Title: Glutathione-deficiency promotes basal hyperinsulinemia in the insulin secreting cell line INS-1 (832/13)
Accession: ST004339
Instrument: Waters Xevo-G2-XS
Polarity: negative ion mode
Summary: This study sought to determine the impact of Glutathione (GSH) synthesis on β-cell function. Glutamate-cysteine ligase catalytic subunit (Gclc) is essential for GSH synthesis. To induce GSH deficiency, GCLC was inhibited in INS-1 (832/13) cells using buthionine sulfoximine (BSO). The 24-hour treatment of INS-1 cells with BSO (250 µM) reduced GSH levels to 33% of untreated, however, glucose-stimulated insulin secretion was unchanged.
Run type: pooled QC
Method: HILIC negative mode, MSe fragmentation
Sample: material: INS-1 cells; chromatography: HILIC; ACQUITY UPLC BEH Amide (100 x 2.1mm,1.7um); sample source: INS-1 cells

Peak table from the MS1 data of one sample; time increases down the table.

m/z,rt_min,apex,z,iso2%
365.164,3.37,3.4e4,-,-
168.013,3.37,3.0e4,-,-
315.211,3.37,2.5e4,-,-
359.170,3.37,2.4e4,-,-
260.069,3.37,1.9e4,-,-
79.956,3.37,1.1e4,-,-
313.236,3.37,8.1e3,-,-
124.007,3.37,7.4e3,-,-
135.030,3.37,7.0e3,-,-
335.081,3.37,2.9e3,-,-
183.078,3.37,2.6e3,-,-
292.072,3.37,2.4e3,-,-
197.956,3.38,4.1e4,-,-
222.990,3.38,3.2e4,-,-
343.212,3.38,2.3e4,-,-
224.067,3.38,2.0e4,-,-
199.953,3.38,1.9e4,-,-
137.985,3.38,1.9e4,-,-
200.951,3.38,1.3e4,-,-
329.091,3.38,1.1e4,-,-
282.960,3.38,1.1e4,-,-
344.975,3.38,9.3e3,-,-
303.927,3.38,8.1e3,-,-
221.994,3.38,7.6e3,-,-
368.998,3.38,7.5e3,1,-
553.124,3.38,7.5e3,1,-
326.965,3.38,5.6e3,-,-
304.926,3.38,5.5e3,-,-
448.948,3.38,5.1e3,-,-
431.151,3.38,4.8e3,1,-
543.298,3.38,4.6e3,-,-
368.010,3.38,4.5e3,-,-
355.916,3.38,3.9e3,-,-
236.930,3.38,3.6e3,-,-
611.211,3.38,3.6e3,-,-
513.177,3.38,3.5e3,-,-
443.141,3.38,3.5e3,-,-
148.039,3.38,3.4e3,-,-
422.979,3.38,3.4e3,-,-
363.110,3.38,3.3e3,-,-
468.139,3.38,3.2e3,-,-
324.070,3.38,3.0e3,-,-
357.918,3.38,2.9e3,-,-
415.127,3.38,2.9e3,-,-
405.152,3.38,2.8e3,-,-
794.556,3.38,2.6e3,-,-
150.054,3.38,2.5e3,-,-
347.075,3.38,2.5e3,-,-
319.010,3.38,2.4e3,-,-
430.940,3.38,2.3e3,-,-
667.297,3.38,2.2e3,-,-
225.172,3.40,6.2e4,-,-
312.907,3.40,5.9e4,1,41
276.930,3.40,5.7e4,1,-
257.924,3.40,5.5e4,-,-
380.905,3.40,5.2e4,1,15
330.919,3.40,4.3e4,1,45
259.921,3.40,4.0e4,-,-
300.969,3.40,3.3e4,-,-
260.919,3.40,2.7e4,-,-
379.909,3.40,2.1e4,-,-
404.941,3.40,2.1e4,-,-
275.093,3.40,2.1e4,-,-
311.911,3.40,1.2e4,-,-
275.936,3.40,1.2e4,-,-
154.946,3.40,1.2e4,-,-
360.937,3.40,1.2e4,-,-
362.895,3.40,1.1e4,-,-
172.956,3.40,1.1e4,-,-
329.923,3.40,9.8e3,-,-
484.877,3.40,9.8e3,-,-
403.946,3.40,9.3e3,-,-
318.890,3.40,8.9e3,-,-
508.915,3.40,7.2e3,-,-
483.883,3.40,6.5e3,-,-
439.876,3.40,6.0e3,-,-
361.896,3.40,5.4e3,-,-
196.993,3.40,5.3e3,-,-
507.916,3.40,4.3e3,-,-
440.993,3.40,4.2e3,-,-
490.981,3.40,4.0e3,-,-
268.900,3.40,3.3e3,-,-
241.000,3.40,3.2e3,-,-
261.918,3.40,3.1e3,-,-
357.091,3.40,2.7e3,-,-
430.159,3.40,2.7e3,-,-
316.902,3.40,2.6e3,-,-
442.993,3.40,2.3e3,-,-
445.141,3.40,2.3e3,-,-
232.925,3.42,3.1e4,-,-
214.913,3.42,3.0e4,1,-
336.899,3.42,2.3e4,1,16
440.871,3.42,1.4e4,1,25
194.048,3.42,1.3e4,1,-
161.840,3.42,1.2e4,-,-
159.844,3.42,1.1e4,-,-
134.884,3.42,7.2e3,-,-
256.962,3.42,5.2e3,-,-
335.901,3.42,4.8e3,-,-
163.839,3.42,4.0e3,-,-
322.081,3.42,2.5e3,-,-
327.068,3.42,2.5e3,-,-
304.105,3.42,2.4e3,-,-
448.180,3.42,2.2e3,-,-
445.255,3.43,4.8e4,-,-
208.933,3.43,2.8e4,-,-
164.837,3.43,1.9e4,-,-
293.179,3.43,1.6e4,-,-
210.930,3.43,1.4e4,-,-
243.134,3.43,1.3e4,-,-
501.204,3.43,1.2e4,-,-
292.178,3.43,1.0e4,-,-
166.835,3.43,8.7e3,-,-
182.012,3.43,6.0e3,-,-
545.259,3.43,5.6e3,-,-
315.050,3.43,4.9e3,-,-
504.203,3.43,4.1e3,-,-
344.079,3.43,3.7e3,-,-
453.282,3.43,2.9e3,-,-
168.831,3.43,2.8e3,-,-
429.212,3.43,2.8e3,-,-
302.068,3.43,2.7e3,-,-
346.972,3.43,2.7e3,-,-
626.367,3.43,2.4e3,-,-
393.121,3.43,2.4e3,-,-
377.139,3.43,2.2e3,-,-
309.101,3.45,5.1e4,1,-
337.132,3.45,4.5e4,1,-
371.103,3.45,4.4e4,1,33
442.140,3.45,1.3e4,-,-
540.177,3.45,9.9e3,-,-
342.077,3.45,6.1e3,-,-
419.167,3.45,5.1e3,-,-
575.318,3.45,4.5e3,-,-
542.176,3.45,3.9e3,-,-
544.211,3.45,3.7e3,-,-
357.082,3.45,3.3e3,-,-
302.062,3.45,3.2e3,-,-
140.984,3.45,3.1e3,-,-
401.104,3.45,3.0e3,-,-
485.295,3.45,2.9e3,-,-
322.086,3.45,2.7e3,-,-
327.218,3.45,2.4e3,-,-
351.233,3.45,2.2e3,-,-
155.910,3.47,4.1e4,-,-
157.907,3.47,3.5e4,-,-
348.054,3.47,1.6e4,-,-
496.398,3.47,1.2e4,-,-
261.054,3.47,1.2e4,-,-
345.253,3.47,1.0e4,-,-
344.252,3.47,7.4e3,-,-
494.383,3.47,6.2e3,-,-
375.144,3.47,5.1e3,-,-
421.270,3.47,5.0e3,-,-
156.909,3.47,4.8e3,-,-
470.141,3.47,4.6e3,-,-
597.299,3.47,4.6e3,-,-
444.133,3.47,4.6e3,-,-
422.279,3.47,4.2e3,-,-
423.281,3.47,4.1e3,-,-
473.178,3.47,3.3e3,-,-
180.074,3.47,2.7e3,-,-
358.087,3.47,2.7e3,-,-
182.929,3.49,1.8e4,-,-
295.105,3.49,9.6e3,-,-
227.066,3.49,9.3e3,1,-
184.928,3.49,8.7e3,-,-
229.119,3.49,7.5e3,-,-
118.040,3.49,7.4e3,-,-
299.220,3.49,4.5e3,-,-
297.104,3.49,4.1e3,-,-
265.039,3.49,3.1e3,-,-
164.071,3.50,6.6e4,1,-
222.076,3.50,2.3e4,-,-
248.973,3.50,1.6e4,-,-
255.232,3.50,1.1e4,-,-
134.893,3.50,8.2e3,-,-
186.112,3.50,3.4e3,-,-
107.035,3.50,3.4e3,-,-
298.217,3.50,3.2e3,-,-
136.890,3.50,2.6e3,-,-
185.058,3.50,2.3e3,-,-
208.062,3.52,1.0e4,-,-
526.164,3.52,3.2e3,-,-
130.088,3.53,6.9e4,-,-
162.839,3.53,4.6e4,-,-
113.035,3.53,4.9e3,-,-
170.833,3.53,4.7e3,-,-
207.161,3.55,4.0e4,-,-
206.158,3.55,1.9e4,-,-
555.350,3.55,1.2e4,1,-
197.128,3.55,8.0e3,-,-
209.948,3.55,4.8e3,-,-
205.157,3.55,4.6e3,-,-
597.182,3.57,4.6e4,1,41
212.223,3.57,3.7e4,-,-
255.235,3.57,1.2e4,-,-
212.339,3.57,8.1e3,-,-
270.972,3.57,8.1e3,-,-
460.306,3.57,4.0e3,-,-
186.044,3.58,3.2e4,-,-
89.023,3.58,9.0e3,-,-
189.052,3.58,6.8e3,-,-
642.365,3.58,3.8e3,1,-
132.010,3.60,1.7e4,-,-
642.357,3.60,5.8e3,1,-
662.331,3.60,5.3e3,1,-
165.981,3.60,2.2e3,-,-
214.071,3.62,3.0e4,-,-
147.030,3.62,2.4e4,-,-
640.344,3.62,4.2e3,1,-
148.014,3.62,3.5e3,-,-
209.062,3.62,3.5e3,-,-
201.025,3.63,8.9e3,1,-
111.019,3.65,5.0e3,-,-
161.840,3.65,3.9e3,-,-
360.240,3.65,3.2e3,-,-
412.306,3.65,2.9e3,-,-
257.175,3.65,2.6e3,-,-
614.331,3.65,2.2e3,-,-
267.067,3.67,3.7e4,-,-
189.033,3.67,1.7e4,-,-
155.045,3.67,1.5e4,-,-
195.810,3.67,7.5e3,-,-
199.804,3.67,4.6e3,-,-
381.080,3.67,2.8e3,-,-
596.295,3.67,2.4e3,-,-
233.078,3.67,2.1e3,-,-
207.113,3.69,1.1e4,-,-
258.922,3.69,5.8e3,-,-
180.051,3.69,5.6e3,-,-
572.300,3.69,3.9e3,-,-
312.156,3.69,2.9e3,-,-
405.223,3.69,2.8e3,-,-
208.042,3.69,2.7e3,-,-
568.268,3.70,1.3e4,-,-
197.807,3.70,9.1e3,-,-
570.283,3.70,8.3e3,1,-
544.265,3.72,5.2e3,1,-
441.235,3.72,2.7e3,-,-
620.298,3.72,2.7e3,-,-
524.299,3.74,3.2e4,1,-
142.049,3.74,2.5e4,-,-
321.064,3.74,1.9e4,1,-
348.084,3.74,1.8e4,-,-
525.300,3.74,7.8e3,-,-
853.403,3.74,4.8e3,-,-
546.278,3.74,4.0e3,-,-
454.152,3.74,3.8e3,-,-
133.051,3.74,3.1e3,-,-
531.154,3.75,1.9e4,-,-
130.086,3.75,1.6e4,1,-
174.077,3.75,1.5e4,-,-
522.284,3.75,1.1e4,-,-
167.080,3.75,1.0e4,-,-
436.104,3.75,7.5e3,-,-
158.027,3.75,7.2e3,-,-
215.072,3.75,4.3e3,-,-
569.269,3.75,4.0e3,-,-
98.061,3.75,2.3e3,-,-
303.018,3.77,1.0e4,-,-
431.228,3.77,9.4e3,-,-
311.169,3.77,3.1e3,-,-
144.102,3.79,4.5e3,-,-
316.096,3.79,4.4e3,-,-
315.181,3.79,4.0e3,-,-
330.168,3.79,3.1e3,-,-
262.094,3.81,3.5e4,-,-
625.333,3.81,2.5e3,-,-
647.319,3.82,2.2e3,-,-
643.282,3.84,5.4e3,1,-
159.844,3.84,3.8e3,-,-
494.251,3.84,2.6e3,-,-
222.990,3.84,2.5e3,-,-
623.319,3.84,2.4e3,-,-
237.138,3.86,5.0e4,-,-
259.815,3.86,2.9e3,-,-
215.080,3.87,2.0e4,-,-
167.011,3.87,1.2e4,-,-
526.287,3.87,7.9e3,1,-
124.006,3.87,4.5e3,-,-
645.302,3.87,3.6e3,-,-
295.033,3.87,2.5e3,-,-
597.303,3.89,3.9e4,1,-
257.819,3.89,8.8e3,-,-
255.821,3.89,8.6e3,-,-
221.841,3.89,5.9e3,-,-
202.987,3.89,4.0e3,-,-
148.039,3.89,2.6e3,-,-
144.029,3.89,2.5e3,-,-
160.840,3.91,2.3e4,-,-
201.025,3.91,1.7e4,1,-
187.008,3.91,5.4e3,-,-
114.934,3.93,2.5e3,-,-
595.287,3.94,5.4e3,-,-
240.165,3.94,2.9e3,-,-
236.079,3.96,1.6e4,-,-
253.048,3.96,8.1e3,-,-
445.170,3.96,7.9e3,-,-
192.051,3.96,7.5e3,-,-
94.979,3.96,7.4e3,-,-
431.229,3.96,6.4e3,-,-
126.018,3.96,4.1e3,-,-
76.968,3.96,2.9e3,-,-
571.289,3.98,5.2e4,1,5
121.029,3.98,1.2e4,1,-
283.264,3.98,7.4e3,-,-
311.169,3.98,5.5e3,-,-
325.185,3.98,5.1e3,-,-
72.007,3.98,3.1e3,-,-
411.141,3.98,2.7e3,-,-
119.015,3.98,2.5e3,-,-
464.302,3.99,5.9e4,1,-
173.101,3.99,4.8e4,-,-
256.060,3.99,4.1e4,1,45
351.131,3.99,3.1e4,-,-
103.054,3.99,2.3e4,-,-
172.097,3.99,1.8e4,-,-
569.272,3.99,1.8e4,1,-
246.074,3.99,1.5e4,1,-
255.232,3.99,1.4e4,-,-
283.029,3.99,1.3e4,-,-
656.398,3.99,1.3e4,1,-
360.176,3.99,8.2e3,-,-
232.057,3.99,6.4e3,-,-
260.073,3.99,5.1e3,-,-
171.094,3.99,4.8e3,-,-
319.006,3.99,4.4e3,-,-
118.064,3.99,3.5e3,-,-
453.298,3.99,3.3e3,-,-
146.060,3.99,3.2e3,-,-
346.970,3.99,2.9e3,-,-
273.066,3.99,2.2e3,-,-
473.184,3.99,2.2e3,-,-
361.008,3.99,2.1e3,-,-
116.050,4.01,6.5e4,1,-
142.066,4.01,3.0e4,1,-
342.166,4.01,2.8e4,-,-
371.103,4.01,2.3e4,-,-
261.041,4.01,1.6e4,-,-
159.092,4.01,1.6e4,-,-
429.155,4.01,1.3e4,-,-
390.143,4.01,1.2e4,-,-
298.140,4.01,1.1e4,-,-
469.143,4.01,1.1e4,1,36
442.140,4.01,9.7e3,-,-
373.102,4.01,8.7e3,1,-
540.177,4.01,7.6e3,1,41
288.059,4.01,7.2e3,-,-
237.090,4.01,6.4e3,-,-
408.133,4.01,5.4e3,-,-
487.114,4.01,4.6e3,-,-
371.232,4.01,4.6e3,-,-
225.064,4.01,4.4e3,-,-
444.139,4.01,3.8e3,-,-
157.076,4.01,3.0e3,-,-
322.058,4.01,2.8e3,-,-
523.174,4.01,2.5e3,-,-
513.177,4.01,2.5e3,-,-
309.098,4.01,2.4e3,-,-
419.167,4.01,2.3e3,-,-
406.113,4.01,2.1e3,-,-
160.843,4.03,4.5e4,-,-
162.840,4.03,3.9e4,-,-
119.947,4.03,1.0e4,-,-
96.961,4.03,5.0e3,-,-
197.808,4.03,4.7e3,-,-
220.083,4.03,4.7e3,-,-
267.063,4.04,9.3e3,-,-
156.011,4.04,6.3e3,-,-
399.111,4.04,4.9e3,-,-
465.119,4.04,2.4e3,-,-
567.192,4.04,2.4e3,-,-
425.121,4.06,6.8e3,-,-
314.064,4.06,4.8e3,-,-
300.066,4.06,4.4e3,-,-
278.086,4.06,4.1e3,-,-
496.159,4.06,3.9e3,1,-
393.128,4.06,3.2e3,-,-
443.146,4.06,2.4e3,-,-
314.213,4.06,2.4e3,-,-
215.033,4.08,5.2e4,1,27
367.105,4.08,5.0e4,1,-
476.259,4.08,1.8e4,-,-
317.147,4.08,1.7e4,-,-
366.108,4.08,1.1e4,-,-
179.055,4.08,1.1e4,-,-
258.918,4.08,8.9e3,-,-
305.144,4.08,8.0e3,-,-
356.161,4.08,8.0e3,-,-
417.211,4.08,5.5e3,1,-
134.865,4.08,4.9e3,-,-
372.108,4.08,4.6e3,-,-
447.180,4.08,3.1e3,-,-
274.058,4.08,2.8e3,-,-
363.106,4.08,2.6e3,-,-
379.119,4.08,2.6e3,-,-
198.954,4.08,2.5e3,-,-
123.900,4.08,2.5e3,-,-
333.120,4.08,2.3e3,-,-
